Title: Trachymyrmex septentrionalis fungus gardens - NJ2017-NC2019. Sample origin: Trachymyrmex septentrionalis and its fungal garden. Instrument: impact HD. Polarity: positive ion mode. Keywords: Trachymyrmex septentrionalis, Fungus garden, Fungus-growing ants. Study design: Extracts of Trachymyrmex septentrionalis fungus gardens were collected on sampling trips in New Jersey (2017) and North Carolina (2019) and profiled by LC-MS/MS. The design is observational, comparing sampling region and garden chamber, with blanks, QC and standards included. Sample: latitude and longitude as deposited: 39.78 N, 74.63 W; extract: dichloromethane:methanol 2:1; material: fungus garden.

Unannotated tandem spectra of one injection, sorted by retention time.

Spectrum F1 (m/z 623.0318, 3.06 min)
     peak_mz    intensity
-------------------------
    623.0314          100
    540.0035           88
    477.9847           34
    558.0154           30
    475.9898           20
    393.9628           20
    455.9814           18
    413.9694           13
    415.9661           13
    541.0066           13
    331.9423           10
    351.9510            9
    289.9295            6
    353.9465            4
    395.9594            4
    457.9803            4
    373.9549            4
    269.9209            4

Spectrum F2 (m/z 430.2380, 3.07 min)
     peak_mz    intensity
-------------------------
    216.1039          100
    159.0399           34
    123.0867           22
    115.0081           13
    430.2353           12
    217.1071           11
    242.1197            7
    102.0579            7
     99.0116            7
     81.0328            5
    176.0704            5
    427.2190            4
     84.0437            3
    160.0419            3
    147.0531            2
    135.0877            2
    255.1462            2

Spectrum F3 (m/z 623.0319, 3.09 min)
     peak_mz    intensity
-------------------------
    623.0320          100
    540.0040           90
    477.9854           34
    558.0159           28
    475.9896           19
    393.9624           18
    455.9821           17
    415.9660           12
    413.9694           11
    331.9427           11
    541.0064           10
    351.9494            7
    289.9307            6
    457.9777            5
    269.9218            4
    333.9393            4
    353.9450            4

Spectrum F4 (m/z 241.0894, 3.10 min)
     peak_mz    intensity
-------------------------
    107.0531          100
    121.0707           32
    167.0823           32
    105.0365           14
     91.0175           12
    149.0726           11
    108.0558            9
     79.0187            9
    147.0536            8
    133.0723            7
    184.0694            7
    176.0515            7
    109.0672            6
     97.0331            5
    128.0300            5

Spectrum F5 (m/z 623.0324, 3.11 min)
     peak_mz    intensity
-------------------------
    623.0317          100
    540.0038           86
    477.9854           33
    558.0149           28
    393.9626           21
    475.9881           19
    455.9820           18
    413.9696           12
    331.9431           12
    415.9664           10
    541.0054           10
    351.9488            9
    457.9784            5
    289.9297            5
    290.9138            4
    353.9454            4
    478.9856            4
    395.9602            4

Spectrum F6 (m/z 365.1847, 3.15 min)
     peak_mz    intensity
-------------------------
    365.1832          100
    257.1747           28
    363.1693           21
    363.1330           15
    227.1258           13
    159.0914           13
    157.0775           12
    105.0384           12
    255.1558           11
    119.0547           10
    175.0869           10
    153.0671            9
    187.0521            9
    281.1391            9
    131.0591            9
    121.0716            9
    255.1221            9
    107.0533            9

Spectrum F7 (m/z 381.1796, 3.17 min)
     peak_mz    intensity
-------------------------
    381.1799          100
    379.1627           39
    227.1227           19
    225.0912           13
    363.1657           13
    229.1012           11
    147.0894           11
    245.1352           10
    151.0506           10
    173.0719           10
    299.1565           10
    290.1381            9
    145.0728            9
    185.1134            9
    209.1151            9
    292.1497            9
    105.0373            8
    159.0514            8

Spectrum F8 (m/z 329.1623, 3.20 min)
     peak_mz    intensity
-------------------------
    159.0547          100
    329.1647           75
    268.1311           42
    250.1203           29
    283.1525           20
    217.1029           18
    203.0854           17
    265.1439           15
    296.1307           14
    159.0909           14
    269.1361           14
    131.0567           14
    251.1229           14
    105.0368           13
    145.0383           12
    252.1317           12
    235.0925           11
    171.0922           11

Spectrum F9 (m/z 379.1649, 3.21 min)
     peak_mz    intensity
-------------------------
    379.1644          100
    377.1484           43
    149.0684           23
    227.1263           19
    239.0884           18
    299.1588           16
    271.1606           16
    291.1424           14
    207.0731           14
    215.0919           14
    363.1677           14
    109.0316           13
    153.0642           13
    157.0742           13
    199.1302           12
    281.1382           12
    145.0752           12
    311.1790           12

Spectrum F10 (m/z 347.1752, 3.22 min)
     peak_mz    intensity
-------------------------
    283.1558          100
    265.1431           42
    225.1095           41
    311.1511           32
    203.0855           27
    237.1102           23
    207.0962           20
    197.0746           19
    159.0560           18
    223.0934           15
    283.1189           14
    284.1584           14
    185.0714           12
    131.0577           11
    181.0782           11
    145.0378           10
    169.0792            9
    129.0418            9

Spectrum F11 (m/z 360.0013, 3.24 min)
     peak_mz    intensity
-------------------------
    297.1356          100
    251.1258           25
    343.1438           21
    217.0680           17
    298.1377           13
    224.0997           10
    252.1296            6
    344.1466            6
    209.0762            5
    279.1229            5
    269.1399            5
    203.0489            4
    229.0672            4
    177.0660            4
    230.0715            3
    255.0822            3
    225.1022            3
    268.0946            3

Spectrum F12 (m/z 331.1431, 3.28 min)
     peak_mz    intensity
-------------------------
    267.1223          100
    225.1086           46
    187.0531           44
    224.1013           17
    173.0357           17
    268.1263           15
    183.0576           12
    225.0713           12
    313.1302           11
    238.0801            9
    199.0555            8
    249.1124            8
    209.0768            7
    207.0977            7
    223.0930            7
    226.1103            6
    197.0743            6
    213.0709            5

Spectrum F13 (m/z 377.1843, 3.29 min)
     peak_mz    intensity
-------------------------
    377.1849          100
    121.0703           10
     95.0515            9
    149.1051            9
    109.0697            7
    135.0891            7
    375.1676            6
    123.0874            5
    159.0924            5
     93.0358            4
    131.0572            4
    297.1350            4
    245.2139            4
    107.0528            4
    137.1033            4
    375.1349            4
    305.2368            3
     81.0337            3

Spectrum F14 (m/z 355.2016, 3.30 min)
     peak_mz    intensity
-------------------------
    227.1605          100
    273.1710           52
    119.0553           52
    171.0931           51
    255.1582           39
    145.0737           31
    133.0717           30
    157.0752           28
    147.0897           23
    159.0912           20
    173.1088           19
    237.1461           19
    143.0592           19
    211.1287           18
    121.0709           18
    105.0374           17
    107.0536           15
     95.0525           14

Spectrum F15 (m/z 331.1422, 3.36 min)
     peak_mz    intensity
-------------------------
    187.0524          100
    183.0578           27
    331.1432           25
    314.1608           23
    267.1211           21
    225.1081           17
    171.0941           13
    213.0751           11
    224.1001           11
    147.0529           10
    201.0719            9
    107.0541            9
    239.1259            9
    225.0708            9
    145.0365            9
    197.0728            9
    185.1133            8
    183.0940            8

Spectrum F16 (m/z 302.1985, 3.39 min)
     peak_mz    intensity
-------------------------
    302.1986          100
    300.1827           17
    200.1225            6
    201.1277            4
    198.1042            2
    272.1508            2
     93.0370            1
    145.0732            1
     95.0511            1
    105.0359            1
    119.0552            1
    121.0714            1
    160.0886            1
    199.1194            1
    161.0721            1
    286.1663            1
    135.0513            1
    109.0695            1

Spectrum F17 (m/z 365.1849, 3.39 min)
     peak_mz    intensity
-------------------------
    365.1835          100
    363.1690           45
    283.1557           17
    147.0906           16
    363.2061           13
    137.0681           13
    107.0543           11
    163.0494           11
    255.1583           10
    197.1091           10
    121.0374           10
    331.1790            9
    257.1390            9
    175.0876            9
    285.1715            8
    159.0541            8
    173.0738            8
    317.1666            8

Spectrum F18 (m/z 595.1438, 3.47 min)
     peak_mz    intensity
-------------------------
    147.0174          100
    287.0413           35
    148.0209           11
    291.0724            8
    119.0192            6
    288.0443            5
    165.0301            4
    309.1920            3

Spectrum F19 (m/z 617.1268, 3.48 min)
     peak_mz    intensity
-------------------------
    540.0040          100
    617.1260           96
    331.0680           36
    477.9850           35
    558.0177           33
    393.9630           24
    455.9840           21
    309.0245           20
    475.9893           19
    147.0174           17
    415.9626           15
    413.9699           13
    308.0177           12
    331.9415           11
    351.9499            9
    289.9306            7
    457.9787            6
    332.0748            5

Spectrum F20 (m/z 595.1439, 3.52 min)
     peak_mz    intensity
-------------------------
    147.0171          100
    287.0408           64
    148.0206           11
    288.0450           10
    119.0182            6
    291.0714            4

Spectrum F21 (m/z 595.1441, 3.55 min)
     peak_mz    intensity
-------------------------
    147.0172          100
    287.0415           69
    288.0461           12
    148.0205            8
    119.0182            8
    593.3242            5
    592.3088            3

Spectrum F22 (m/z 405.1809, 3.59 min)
     peak_mz    intensity
-------------------------
    405.1792          100
    387.1673           32
    403.1615           23
    201.0730           14
    329.1589           14
    119.0538           12
    403.2003           11
    387.2030            9
    159.0514            9
    227.1280            8
    149.0676            8
    189.0682            8
    357.1584            7
    157.0773            7
    327.1151            7
    171.0566            7
    171.0926            7
    389.1888            7

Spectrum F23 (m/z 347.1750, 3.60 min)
     peak_mz    intensity
-------------------------
    201.0697          100
    227.0882           40
    159.0550           33
    161.0346           28
    329.1621           19
    213.0715           17
    145.0742           16
    171.0561           15
    187.0898           13
    185.0736           12
    219.0831           12
    169.0773           11
    202.0721           11
    265.1445           10
    283.1544           10
    188.0610            8
    107.0542            7
    228.0912            7

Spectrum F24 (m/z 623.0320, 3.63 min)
     peak_mz    intensity
-------------------------
    623.0319          100
    540.0044           93
    477.9844           38
    558.0151           30
    393.9629           23
    475.9901           20
    455.9828           18
    413.9704           13
    415.9660           13
    331.9424           12
    541.0075           10
    351.9490            8
    289.9306            6
    457.9787            5
    353.9451            5
    395.9603            5
    333.9383            4
    269.9219            4

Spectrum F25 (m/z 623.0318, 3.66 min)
     peak_mz    intensity
-------------------------
    623.0316          100
    540.0038           89
    477.9857           32
    558.0148           28
    393.9631           19
    475.9894           19
    455.9825           17
    413.9701           13
    331.9430           11
    541.0067           11
    415.9653           11
    351.9501            8
    289.9295            7
    457.9812            6
    353.9459            5
    269.9217            4
    291.9260            4
    478.9856            4

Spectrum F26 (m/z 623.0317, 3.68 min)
     peak_mz    intensity
-------------------------
    623.0319          100
    540.0038           88
    477.9852           35
    558.0138           27
    393.9623           21
    475.9897           21
    455.9823           16
    413.9692           14
    415.9655           12
    331.9424           11
    541.0077            9
    351.9501            8
    289.9297            6
    457.9781            6
    373.9549            5
    291.9266            4
    478.9836            4
    395.9594            4

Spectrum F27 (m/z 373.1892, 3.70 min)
     peak_mz    intensity
-------------------------
    373.1895          100
    165.0294           12
    119.0564            8
    142.0503            6
    247.9170            5
    267.1599            5
    139.0447            5
    135.0540            5
    187.1255            4
    131.0544            4
    123.0509            4
    178.0747            3
    227.0817            3
    151.0489            3

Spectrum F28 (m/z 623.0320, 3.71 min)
     peak_mz    intensity
-------------------------
    623.0319          100
    540.0040           91
    477.9853           37
    558.0153           30
    393.9634           22
    475.9892           21
    455.9827           17
    413.9716           11
    415.9674           11
    331.9429           11
    541.0070           11
    351.9508            9
    289.9296            7
    457.9799            6
    353.9478            4
    269.9215            4
    287.9336            4
    290.9155            4

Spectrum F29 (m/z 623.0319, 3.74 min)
     peak_mz    intensity
-------------------------
    623.0316          100
    540.0040           89
    477.9856           34
    558.0145           28
    475.9896           20
    393.9638           19
    455.9820           18
    415.9659           13
    413.9698           12
    331.9423           11
    541.0061           10
    351.9503            8
    289.9301            7
    457.9769            6
    478.9803            4
    353.9453            4
    373.9531            4
    290.9132            4

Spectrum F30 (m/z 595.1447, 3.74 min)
     peak_mz    intensity
-------------------------
    287.0410          100
    147.0172           74
    288.0444           14
    148.0212            8
    165.0285            4
    119.0184            4
    289.0487            3
     96.9947            3

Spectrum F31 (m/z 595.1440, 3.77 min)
     peak_mz    intensity
-------------------------
    287.0410          100
    147.0175           66
    288.0448           19
    148.0208            7
    119.0190            5
    165.0300            3

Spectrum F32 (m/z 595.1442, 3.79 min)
     peak_mz    intensity
-------------------------
    287.0414          100
    147.0174           78
    288.0441           14
    148.0203            9
    119.0189            6
    593.3032            5
    289.0470            3
    592.3139            2

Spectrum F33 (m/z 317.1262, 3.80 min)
     peak_mz    intensity
-------------------------
    189.0329          100
    215.0507           36
    201.0337           18
    190.0369           10
    117.0387            8
    129.0402            7
    171.0572            7
    216.0543            6
    143.0573            6
    271.1183            6
    115.0241            4
    253.1046            3
    121.0722            3
    202.0368            3
    161.0346            3
    214.1040            3
    171.0933            2
    317.1263            2

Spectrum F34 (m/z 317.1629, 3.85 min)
     peak_mz    intensity
-------------------------
    189.0690          100
    171.0563           25
    215.0883           14
    201.0696           13
    317.1629           13
    157.0393           12
    190.0725           11
    143.0576           11
    147.0534           10
    145.0371           10
    227.1248            9
    209.1120            7
    129.0412            6
    159.0541            4
    181.0790            4
    269.1733            4
    271.1522            4
    145.0743            4

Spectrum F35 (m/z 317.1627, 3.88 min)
     peak_mz    intensity
-------------------------
    189.0688          100
    171.0567           41
    147.0543           17
    201.0694           16
    190.0715           15
    317.1609           13
    157.0397           13
    209.1110           13
    145.0376           12
    215.0878           12
    143.0578           11
    227.1255            9
    145.0739            9
    129.0405            8
    149.0336            8
    131.0572            7
    172.0609            6
    169.0777            5

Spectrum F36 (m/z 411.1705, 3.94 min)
     peak_mz    intensity
-------------------------
    411.1695          100
    145.0723            9
    123.0510            7
    207.0759            7
    173.1068            6
    147.0166            6
    135.0486            6
    195.0955            6
    109.0707            5
    409.1900            5
    396.1428            5
    409.2466            5
    131.0577            5
    143.0583            5
    255.1631            5

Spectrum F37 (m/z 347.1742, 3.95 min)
     peak_mz    intensity
-------------------------
    217.0666          100
    243.0851           22
    177.0309           18
    229.0690           15
    299.1496           15
    157.0753           14
    329.1620           14
    253.1410           13
    218.0696           12
    201.0705           11
    345.1630           10
    161.0347            8
    227.0905            7
    143.0586            6
    283.1546            6
    155.0589            6
    145.0383            5
    330.1711            5

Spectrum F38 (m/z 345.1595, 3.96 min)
     peak_mz    intensity
-------------------------
    217.0665          100
    243.0848           22
    177.0312           16
    157.0754           16
    299.1502           13
    253.1420           12
    229.0676           12
    218.0702           11
    345.1592            8
    155.0593            7
    197.0746            6
    235.1301            6
    201.0698            5
    143.0574            5
    145.0378            5
    281.1401            4
    203.0501            4
    183.0569            3

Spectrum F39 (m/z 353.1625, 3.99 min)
     peak_mz    intensity
-------------------------
    353.1617          100
    171.0919            6
    147.0904            6
    159.0907            6
    199.1268            6
    189.1045            5
    173.1102            5
    135.0187            5
    185.1092            5
    133.0732            5
    241.1776            5
    119.0556            5
    351.1986            5
    161.1058            4
    105.0359            4
    269.1779            4
    145.0751            4
    107.0530            4

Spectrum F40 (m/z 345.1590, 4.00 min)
     peak_mz    intensity
-------------------------
    217.0669          100
    243.0838           21
    157.0761           17
    229.0672           13
    177.0317           13
    253.1420           13
    345.1570           11
    203.0851           11
    299.1492            9
    155.0609            9
    331.1792            8
    218.0703            8
    143.0571            8
    197.0751            7
    281.1404            5
    235.1296            4
    171.0573            4
    244.0887            4

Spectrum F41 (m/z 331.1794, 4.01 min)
     peak_mz    intensity
-------------------------
    203.0859          100
    331.1791           21
    171.0565           21
    215.0870           15
    145.0378           13
    159.0550           13
    204.0893           13
    229.1038            9
    188.0610            8
    227.1247            7
    313.1673            7
    157.0755            7
    161.0712            7
    157.0391            7
    267.1589            6
    185.0737            5
    189.0688            4
    285.1701            4

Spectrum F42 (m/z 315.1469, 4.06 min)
     peak_mz    intensity
-------------------------
    187.0529          100
    213.0708           22
    199.0541           15
    188.0564           11
    157.0390            8
    171.0564            8
    315.1461            5
    227.1238            5
    269.1390            4
    145.0376            4
    159.0556            4
    214.0739            3
    173.0363            3
    200.0572            2
    225.1076            2
    197.0743            2
    209.1128            2

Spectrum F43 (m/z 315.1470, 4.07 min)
     peak_mz    intensity
-------------------------
    187.0532          100
    213.0712           26
    199.0540           15
    188.0567           10
    157.0396            9
    171.0562            9
    315.1463            6
    145.0380            5
    159.0551            5
    269.1375            4
    227.1237            4
    173.0360            3
    214.0752            3
    197.0746            3
    209.1118            2
    131.0576            2

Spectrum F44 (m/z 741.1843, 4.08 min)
     peak_mz    intensity
-------------------------
    147.0174          100
    287.0411           29
    148.0211           10
    165.0296            5
    288.0442            5
    119.0184            4

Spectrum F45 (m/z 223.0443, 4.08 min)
     peak_mz    intensity
-------------------------
    208.9913          100
    207.0115           57
    190.9787           46
    209.9908           11
    210.9878            7
    150.9972            6
    196.9538            5
    169.0110            5
    191.9815            5
    208.0122            5
    214.9665            4
     73.0070            3
    132.9836            3
    192.9720            3

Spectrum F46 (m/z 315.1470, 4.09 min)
     peak_mz    intensity
-------------------------
    187.0531          100
    213.0712           25
    199.0540           15
    171.0566           10
    188.0563           10
    157.0389           10
    315.1471            6
    145.0374            5
    269.1381            5
    227.1241            4
    159.0551            4
    214.0742            3
    173.0359            3
    185.0735            2
    197.0745            2
    225.1089            2
    200.0599            2

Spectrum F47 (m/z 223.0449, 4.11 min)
     peak_mz    intensity
-------------------------
    208.9904          100
    190.9794           87
    207.0102           80
     73.0083           19
    209.9892           18
    191.9809           16
    150.9972           16
    147.0883           14

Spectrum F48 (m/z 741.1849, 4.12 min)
     peak_mz    intensity
-------------------------
    147.0175          100
    287.0409           37
    148.0208           13
    288.0456            6
    119.0195            5
    371.1717            3
    165.0293            3

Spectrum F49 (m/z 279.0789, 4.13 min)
     peak_mz    intensity
-------------------------
    201.0256          100
    279.0779           83
    219.0373           59
    202.0284           11
    220.0428            7
    173.0280            6
    277.1283            3
    171.0124            3
     93.0356            2
    119.0593            2
    174.0325            2
    155.0544            2

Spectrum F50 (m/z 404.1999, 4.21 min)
     peak_mz    intensity
-------------------------
    151.0489          100
    177.0681           15
    152.0529           12
    319.1202            9
    351.1470            5
    320.1275            4
    369.1595            4
    309.1370            4
    179.0469            3
    337.1314            3
    191.0481            2
    149.0337            2
    165.0660            2
    146.0467            2

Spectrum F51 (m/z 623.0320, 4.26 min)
     peak_mz    intensity
-------------------------
    623.0317          100
    540.0039           81
    477.9848           34
    558.0139           27
    475.9888           19
    393.9626           16
    455.9817           16
    413.9710           12
    415.9652           10
    541.0057            9
    331.9426            9
    351.9485            6
    289.9293            5
    457.9781            4
    287.9349            4
    353.9451            4

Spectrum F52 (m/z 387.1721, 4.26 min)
     peak_mz    intensity
-------------------------
    151.0486          100
    177.0688           14
    105.0370           13
    152.0524           11
    107.0174            5
    319.1159            5
    320.1332            4
    121.0351            3
    351.1481            3
     93.0359            3
    191.0504            3
    203.0874            3
    145.0392            3
    147.0523            3
    136.0247            2
     97.0321            2
    179.0504            2
    278.1172            2

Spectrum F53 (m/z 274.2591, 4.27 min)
     peak_mz    intensity
-------------------------
    274.2595          100
    256.2469           14
    106.0539            9
     88.0411            6
    102.0568            3
     70.0267            2
    257.2491            2
    230.2323            1
    144.0684            1
    143.0569            1

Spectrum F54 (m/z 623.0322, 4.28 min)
     peak_mz    intensity
-------------------------
    623.0317          100
    540.0035           89
    477.9851           35
    558.0144           31
    475.9885           23
    393.9627           22
    455.9830           20
    413.9712           13
    415.9657           12
    541.0059           11
    331.9421           10
    351.9509            8
    289.9293            7
    457.9787            6
    395.9588            5
    353.9447            5
    287.9354            4
    478.9884            4

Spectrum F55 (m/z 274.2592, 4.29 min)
     peak_mz    intensity
-------------------------
    274.2592          100
     88.0400           13
    256.2435           11
    106.0536            9
     70.0261            6
    102.0583            5
    143.0552            5
    212.2206            3
    147.0526            3

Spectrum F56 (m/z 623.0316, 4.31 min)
     peak_mz    intensity
-------------------------
    623.0320          100
    540.0041           89
    477.9850           36
    558.0149           29
    475.9887           21
    393.9620           20
    455.9819           17
    413.9707           13
    415.9652           11
    541.0070           10
    331.9425           10
    457.9796            7
    351.9516            7
    289.9294            6
    353.9461            5
    290.9135            5
    373.9557            4
    395.9578            4

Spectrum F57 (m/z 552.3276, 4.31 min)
     peak_mz    intensity
-------------------------
    184.0511          100
    104.0740           15
    424.2065           12
    256.0776            6
    312.1108            6
    518.3291            6
    464.2306            5
    299.1029            5
    185.0547            5
    550.3235            4
    534.3170            4
    222.0691            4
    425.2052            3
     86.0617            3
    406.1917            3
    226.0681            3
    281.0908            3
    124.9707            2

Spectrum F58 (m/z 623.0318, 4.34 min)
     peak_mz    intensity
-------------------------
    623.0323          100
    540.0043           85
    477.9852           36
    558.0153           32
    393.9629           19
    475.9900           19
    455.9834           17
    415.9658           12
    413.9696           12
    331.9428           11
    541.0070           10
    351.9504            7
    289.9294            7
    457.9792            6
    269.9225            5
    478.9824            4
    559.0172            4
    395.9588            4

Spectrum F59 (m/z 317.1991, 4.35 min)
     peak_mz    intensity
-------------------------
    149.0697          100
    121.0726           31
    147.0907           26
    253.1790           20
    107.0524           17
    163.0860           16
    119.0553           14
    271.1914           14
    317.1984           13
    150.0756           13
    189.1063           12
    157.0765           12
    123.0869           12
    145.0733           10
    105.0372           10
     91.0203            9
     93.0362            8
    109.0690            8

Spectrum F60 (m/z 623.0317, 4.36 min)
     peak_mz    intensity
-------------------------
    623.0318          100
    540.0037           85
    477.9848           33
    558.0156           30
    393.9638           20
    475.9895           20
    455.9819           18
    413.9697           13
    415.9675           12
    331.9417           11
    541.0055           10
    351.9494            9
    289.9304            6
    457.9800            5
    353.9463            4
    290.9143            4
    269.9219            4
    478.9831            4

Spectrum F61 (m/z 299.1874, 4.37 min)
     peak_mz    intensity
-------------------------
    145.0741          100
    299.1875           47
    146.0770           12
    284.1631            9
    197.1100            8
    169.0768            8
    131.0563            6
    147.0903            4
    253.1788            4
    171.0925            4
    185.1097            4
    159.0912            3
    211.1301            3
    157.0748            3
    121.0715            3
    130.0475            3
    183.0929            3
    198.1170            3

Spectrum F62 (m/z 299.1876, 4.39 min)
     peak_mz    intensity
-------------------------
    145.0743          100
    299.1877           33
    146.0779           11
    131.0564           10
    197.1117            9
    169.0778            7
    284.1631            7
    147.0901            6
    121.0712            5
    119.0546            4
    130.0487            4
    171.0919            3
    185.1102            3
    117.0381            3
    105.0376            3
    183.0927            3
    198.1171            3
    129.0411            3

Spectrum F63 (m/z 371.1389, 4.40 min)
     peak_mz    intensity
-------------------------
    135.0158          100
    151.0487           36
    177.0670           14
    136.0194            9
    303.0886            7
    146.0464            6
    149.0323            5
    189.0687            5
    175.0149            5
    152.0514            3
    304.0967            3
    145.0385            3
    162.0431            3
    335.1149            3
    199.0529            3
    131.0194            2
    159.0177            2
    273.0777            2

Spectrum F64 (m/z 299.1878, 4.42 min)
     peak_mz    intensity
-------------------------
    145.0743          100
    299.1866           30
    146.0776           13
    131.0564           10
    197.1114            9
    169.0769            7
    119.0545            5
    284.1638            5
    211.1276            5
    147.0901            5
    171.0928            5
    130.0479            4
    183.0940            4
    157.0755            4
    121.0710            4
    105.0369            4
    129.0397            3
    185.1111            3

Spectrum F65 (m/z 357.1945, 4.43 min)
     peak_mz    intensity
-------------------------
    357.1930          100
    159.0540            9
    159.0902            8
    137.0336            7
    231.0835            7
    253.1798            7
    297.0916            7
    355.1689            7
    184.1004            6
    183.0928            6
    251.1626            6
    126.9851            6
    157.0743            6

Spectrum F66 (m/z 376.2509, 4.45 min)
     peak_mz    intensity
-------------------------
    376.2516          100
    302.1729           31
    292.1895           24
    209.1083           16
    293.1747           14
    275.1624           10
    218.1092            9
    303.1761            6
    125.0401            5
    358.2408            4
    208.1237            4
    294.1779            3
    219.0926            3
    274.1776            3
    126.0259            2
    276.1640            2
    191.0946            2
    210.1133            1

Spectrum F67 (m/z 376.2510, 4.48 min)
     peak_mz    intensity
-------------------------
    376.2498          100
    302.1724           34
    292.1874           28
    293.1742           20
    209.1089           17
    275.1603           13
    218.1096            7
    303.1772            6
    126.0244            3
    125.0409            3
    208.1230            3
    219.0965            3
    358.2360            3
    191.0955            2
    343.2134            2
    260.1347            2
    276.1598            1
    210.1121            1

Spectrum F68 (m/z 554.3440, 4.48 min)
     peak_mz    intensity
-------------------------
    184.0508          100
    424.2025           30
    104.0741           20
    425.2067            7
    520.3391            7
    185.0533            6
    312.1080            6
    554.3387            6
    256.0759            5
    406.1909            4
    521.3357            3
    124.9693            3
    536.3329            3
    258.0948            3
     86.0613            2
    105.0774            2

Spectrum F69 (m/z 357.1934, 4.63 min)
     peak_mz    intensity
-------------------------
    357.1944          100
     95.0521            6
    107.0539            6
    105.0384            5
    121.0712            5
    135.0152            5
    163.0870            5
    197.1127            5
    147.0915            5
    341.1805            4
    243.0802            4
    171.0926            4

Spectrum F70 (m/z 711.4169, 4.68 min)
     peak_mz    intensity
-------------------------
    411.1976          100
    393.1860           52
    711.4178           31
    375.1782           28
    412.2007           27
    367.2053           21
    349.1968           20
    331.1847           15
    184.0504           14
    365.1900           10
    394.1909            8
    376.1754            6
    350.1968            5
    347.1784            5
    257.0921            5
    335.2111            4
    709.3832            4
    368.2123            3

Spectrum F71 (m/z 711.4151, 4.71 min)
     peak_mz    intensity
-------------------------
    411.1973          100
    393.1874           50
    711.4167           34
    375.1772           30
    349.1941           23
    412.2011           21
    367.2038           15
    365.1906           10
    394.1949           10
    184.0517            9
    331.1848            8
    376.1783            6
    335.2118            5
    413.2027            4
    381.1866            4
    437.1896            4
    368.2113            4
    350.1982            4

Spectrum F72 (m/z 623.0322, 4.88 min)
     peak_mz    intensity
-------------------------
    623.0316          100
    540.0034           89
    477.9852           32
    558.0153           30
    393.9625           21
    475.9896           19
    455.9823           17
    413.9698           13
    331.9437           13
    415.9667           12
    541.0053           10
    351.9495            8
    289.9286            7
    457.9787            6
    290.9137            5
    269.9213            5
    353.9471            4
    478.9827            4

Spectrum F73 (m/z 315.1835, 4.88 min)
     peak_mz    intensity
-------------------------
    187.0894          100
    171.0563           16
    213.1075           16
    199.0914           14
    188.0931           13
    315.1830           12
    145.0376            8
    227.1239            7
    147.0534            7
    157.0387            6
    209.1127            5
    269.1735            5
    131.0566            4
    172.0610            3
    173.0716            2
    117.0389            2
    171.0927            2
    129.0411            2

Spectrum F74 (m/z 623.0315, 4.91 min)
     peak_mz    intensity
-------------------------
    623.0316          100
    540.0040           89
    477.9855           33
    558.0150           29
    393.9622           20
    455.9822           19
    475.9887           18
    413.9707           13
    415.9653           11
    541.0069           10
    331.9427           10
    351.9506            8
    457.9778            6
    289.9287            5
    290.9130            5
    125.9626            5
    353.9461            4
    287.9337            4
